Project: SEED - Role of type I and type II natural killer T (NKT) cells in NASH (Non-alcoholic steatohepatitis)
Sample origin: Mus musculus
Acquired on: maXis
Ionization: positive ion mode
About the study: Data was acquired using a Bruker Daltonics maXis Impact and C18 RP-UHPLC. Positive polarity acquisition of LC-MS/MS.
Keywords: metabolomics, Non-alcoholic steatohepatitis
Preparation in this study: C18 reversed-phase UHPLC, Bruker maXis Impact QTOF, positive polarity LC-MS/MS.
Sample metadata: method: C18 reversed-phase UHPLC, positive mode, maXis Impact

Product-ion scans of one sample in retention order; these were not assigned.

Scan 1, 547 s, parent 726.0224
VS [50-100%]: 117.0922, 175.1314, 186.1237, 233.1750, 563.3838, 679.4599. S [15-50%]: 331.2070.

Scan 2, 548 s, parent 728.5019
VS [50-100%]: 728.5004. W [0-4%]: 117.0910, 186.1220, 233.1757, 313.2003, 389.2507, 447.2986, 505.3351, 622.4287, 725.4996, 726.1700.

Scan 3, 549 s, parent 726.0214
VS [50-100%]: 117.0903, 722.4880.

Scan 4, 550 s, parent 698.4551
VS [50-100%]: 698.4540. S [15-50%]: 355.0701. M [4-15%]: 87.0447, 223.0636, 225.0429, 285.0116, 299.0636, 359.0296, 371.1006, 675.4487, 675.9509. W [0-4%]: 145.0868, 149.0452, 167.0559, 203.1256, 224.0714, 261.1711, 266.9986, 281.0510, 300.0598, 341.0208, 341.1878, 356.0659, 360.0283, 429.0904, 445.1197, 676.4650.

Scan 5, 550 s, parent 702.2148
VS [50-100%]: 355.0702, 698.9548, 699.4589. S [15-50%]: 223.0631, 285.0096, 299.0624, 356.0681, 359.0280, 371.1022, 429.0910, 698.4550, 699.9610. M [4-15%]: 149.0460, 224.0634, 225.0469, 267.0003, 281.0516, 286.0090, 297.0815, 298.0825, 300.0594, 301.0547, 341.0195, 357.0678, 358.0684, 360.0249, 361.0261, 372.1039, 373.0849, 430.0924, 431.0849, 445.1190, 675.9614, 700.4562. W [0-4%]: 167.0527, 446.1246.

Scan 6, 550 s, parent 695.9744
VS [50-100%]: 87.0456. S [15-50%]: 203.1271, 417.2483, 675.4438, 675.9538, 692.4641, 693.8010. M [4-15%]: 676.4535, 693.4527.

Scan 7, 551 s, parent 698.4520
VS [50-100%]: 698.4513. S [15-50%]: 355.0691. M [4-15%]: 87.0451, 223.0623, 285.0093, 299.0611, 359.0284, 371.1006, 675.4550, 675.9553. W [0-4%]: 91.0584, 149.0442, 200.1240, 203.1284, 266.9968, 281.0496, 297.0808, 341.0140, 341.1932, 356.0720, 360.0255, 417.2410, 429.0863, 429.2860, 430.0871, 445.1201, 676.4504.

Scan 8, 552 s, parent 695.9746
VS [50-100%]: 87.0456, 675.9507. S [15-50%]: 200.1252, 203.1237, 675.4497, 693.5096.

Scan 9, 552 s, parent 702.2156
VS [50-100%]: 698.9554, 699.4531. S [15-50%]: 223.0624, 299.0637, 355.0685, 698.4522, 699.9586. M [4-15%]: 167.0560, 225.0452, 281.0521, 285.0082, 287.0124, 297.0844, 300.0619, 301.0566, 341.0189, 356.0652, 357.0706, 359.0267, 360.0307, 371.1008, 372.1016, 429.0851, 430.0861, 445.1199, 675.4515, 675.9380, 676.4506, 700.4571. W [0-4%]: 73.0494, 87.0461, 149.0451, 224.0649, 266.9972, 298.0855, 361.0255.

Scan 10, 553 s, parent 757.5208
VS [50-100%]: 757.5214. M [4-15%]: 117.0924. W [0-4%]: 81.0331, 101.0965, 175.1316, 186.1203, 233.1732, 563.3780.

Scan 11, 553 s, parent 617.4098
VS [50-100%]: 617.4086. S [15-50%]: 540.0056. M [4-15%]: 157.1205, 393.9674, 415.9759, 421.2372, 455.9904, 475.9819, 477.9871, 558.0142, 594.4016, 615.5807.

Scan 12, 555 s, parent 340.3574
VS [50-100%]: 340.3567. M [4-15%]: 88.0772.

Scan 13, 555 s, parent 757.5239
VS [50-100%]: 757.5206. M [4-15%]: 117.0920, 186.1244. W [0-4%]: 175.1307, 244.1688, 505.3369, 755.5189.

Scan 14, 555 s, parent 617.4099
VS [50-100%]: 617.4089. S [15-50%]: 540.0029. M [4-15%]: 393.9740, 447.2267, 475.9880, 477.9848, 479.2520, 487.3221, 558.0162, 594.4079, 614.4414.

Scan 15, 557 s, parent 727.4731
VS [50-100%]: 727.4741. M [4-15%]: 87.0451. W [0-4%]: 175.1339, 200.1219, 203.1284, 229.1427, 261.1651, 359.2047, 417.2498, 704.4715, 724.8234, 725.4788.

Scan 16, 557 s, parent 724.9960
VS [50-100%]: 87.0454, 203.1246. S [15-50%]: 117.0905, 261.1680, 319.2097, 704.4659, 704.9741.

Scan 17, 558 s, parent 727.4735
VS [50-100%]: 727.4737. M [4-15%]: 87.0456. W [0-4%]: 99.0808, 200.1236, 203.1281, 261.1740, 475.2831, 704.4769, 704.9739, 705.4745.

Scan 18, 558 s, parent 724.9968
VS [50-100%]: 87.0453, 704.4764. S [15-50%]: 99.0811, 203.1281, 704.9703, 707.4510.

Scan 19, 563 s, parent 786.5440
VS [50-100%]: 786.5413. W [0-4%]: 117.0910, 175.1296, 186.1229, 233.1753, 389.2493, 737.4980, 756.9879.

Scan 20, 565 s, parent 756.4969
VS [50-100%]: 756.4946. M [4-15%]: 87.0452, 733.4977. W [0-4%]: 203.1271, 226.9515, 229.1439, 261.1691, 707.4562, 733.9838.

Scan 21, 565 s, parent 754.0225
VS [50-100%]: 87.0459. S [15-50%]: 200.1188, 203.1261, 261.1660, 733.4930, 733.9935. M [4-15%]: 734.5095.

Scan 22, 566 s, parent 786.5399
VS [50-100%]: 786.5425. M [4-15%]: 175.1328. W [0-4%]: 87.0473, 233.1744, 389.2517, 447.2954, 490.8227, 621.4315, 679.4534, 756.4880.

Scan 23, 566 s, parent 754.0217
VS [50-100%]: 87.0456, 203.1287. S [15-50%]: 87.0287, 88.0489, 90.9771, 261.1683, 733.9948, 751.4747.

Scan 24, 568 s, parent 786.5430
VS [50-100%]: 786.5389. W [0-4%]: 87.0431, 175.1273, 226.9482.

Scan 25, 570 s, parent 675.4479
VS [50-100%]: 675.4489. M [4-15%]: 157.1190, 438.2891, 652.4349, 654.4221, 673.4927.

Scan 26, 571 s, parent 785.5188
VS [50-100%]: 785.5183. M [4-15%]: 87.0446, 782.1863, 783.1942. W [0-4%]: 117.0907, 200.1234, 203.1273, 233.1756, 261.1694, 359.2050, 538.7783, 591.3939, 762.5132, 782.8497, 783.0383, 783.5353.

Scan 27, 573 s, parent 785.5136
VS [50-100%]: 785.5168. S [15-50%]: 87.0454. W [0-4%]: 200.1198, 203.1277, 226.9511, 319.2127, 475.2910, 533.3201, 762.5125, 763.0028, 782.1928, 783.1946.

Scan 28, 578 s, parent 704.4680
VS [50-100%]: 704.4700. S [15-50%]: 226.9523. M [4-15%]: 158.9635, 240.9205, 294.9371.

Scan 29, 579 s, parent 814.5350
VS [50-100%]: 814.5389. M [4-15%]: 87.0448, 203.1278, 261.1716. W [0-4%]: 117.0893, 157.0999, 341.1944, 417.2432, 505.3263, 649.4240, 737.4981, 812.0511, 812.5896.

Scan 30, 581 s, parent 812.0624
VS [50-100%]: 87.0447, 203.1303. S [15-50%]: 117.0931, 157.1241, 175.1310, 226.9507, 233.1752, 261.1694, 791.5315, 792.0368.

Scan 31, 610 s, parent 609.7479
VS [50-100%]: 609.7505. M [4-15%]: 90.9782, 186.1241, 200.9511, 389.2475, 438.2901, 447.2907, 505.3409, 563.3743. W [0-4%]: 117.0929, 158.9608, 215.1462.

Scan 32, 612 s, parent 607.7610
VS [50-100%]: 90.9779, 99.0824, 447.2843, 563.3720, 604.4148, 605.4080. S [15-50%]: 80.9493, 216.9256, 389.2528, 438.2861, 505.3303.

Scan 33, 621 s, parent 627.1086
VS [50-100%]: 158.9626, 226.9519. S [15-50%]: 216.9232, 284.8176, 351.2248, 371.2351, 389.2537, 438.2885, 447.2940, 505.3333, 563.3749, 621.4072, 622.4186, 624.0394, 625.3817.

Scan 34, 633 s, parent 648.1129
VS [50-100%]: 648.1076. M [4-15%]: 117.0927, 158.9637, 226.9512, 242.9236, 243.9425, 380.2445, 389.2463, 447.2926, 628.7631, 646.4330.

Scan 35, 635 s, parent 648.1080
VS [50-100%]: 648.1109. M [4-15%]: 90.9775, 117.0893, 158.9663, 226.9520, 438.2930, 447.2924, 467.3149, 505.3345, 621.4227, 646.4328. W [0-4%]: 186.1262, 216.9226, 306.8929, 308.9029, 389.2581, 438.7932.

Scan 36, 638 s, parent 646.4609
VS [50-100%]: 117.0931, 175.1347, 226.9524, 351.2277, 380.2507, 389.2502, 438.2882, 447.2893, 467.8148, 505.3344, 563.3898. S [15-50%]: 87.0469, 158.9609, 215.1449, 371.2435, 409.2718, 409.7720, 438.7879, 448.2875, 467.3055, 507.3454, 561.3621, 564.3786, 621.4158.

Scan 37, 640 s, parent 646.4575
VS [50-100%]: 87.0467, 117.0927, 158.9642, 226.9542, 313.1982, 351.2258, 380.2487, 389.2523, 409.7734, 438.2857, 438.7879, 447.2963, 467.3106, 496.3336, 505.3301, 563.3743, 621.4214. S [15-50%]: 90.9772, 157.1222, 175.1331, 186.1244, 233.1737, 409.2690, 448.2942, 467.8113, 496.8385, 525.8569, 554.8760, 622.4313.

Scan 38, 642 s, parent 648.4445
VS [50-100%]: 648.4456. M [4-15%]: 447.2951, 505.3319, 621.4183. W [0-4%]: 117.0917, 158.9640, 175.0332, 175.1313, 186.1257, 226.9527, 233.1787, 255.1563, 273.1808, 313.1981, 322.2093, 351.2259, 371.2446, 380.2459, 380.7484, 389.2498, 409.2679, 438.2868, 448.2950, 467.3135, 467.8126, 496.3423, 525.3508, 525.8538, 545.3754, 563.3784, 646.4352, 646.9349.

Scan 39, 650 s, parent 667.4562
VS [50-100%]: 226.9515, 667.4542. S [15-50%]: 87.0457, 90.9765, 158.9639. M [4-15%]: 107.9698, 175.1342, 227.9546, 351.2278, 362.9276, 380.2601, 409.2664, 467.3024, 505.3427, 525.3476, 563.3748, 621.4205, 648.1138, 648.4406, 652.1151, 664.4422.

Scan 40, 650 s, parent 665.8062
VS [50-100%]: 158.9644, 226.9512. S [15-50%]: 90.9759. M [4-15%]: 87.0445, 117.0931, 294.9378, 389.2490, 409.2705, 447.3032, 505.3259, 648.1091, 651.7623, 663.3762, 663.4380.
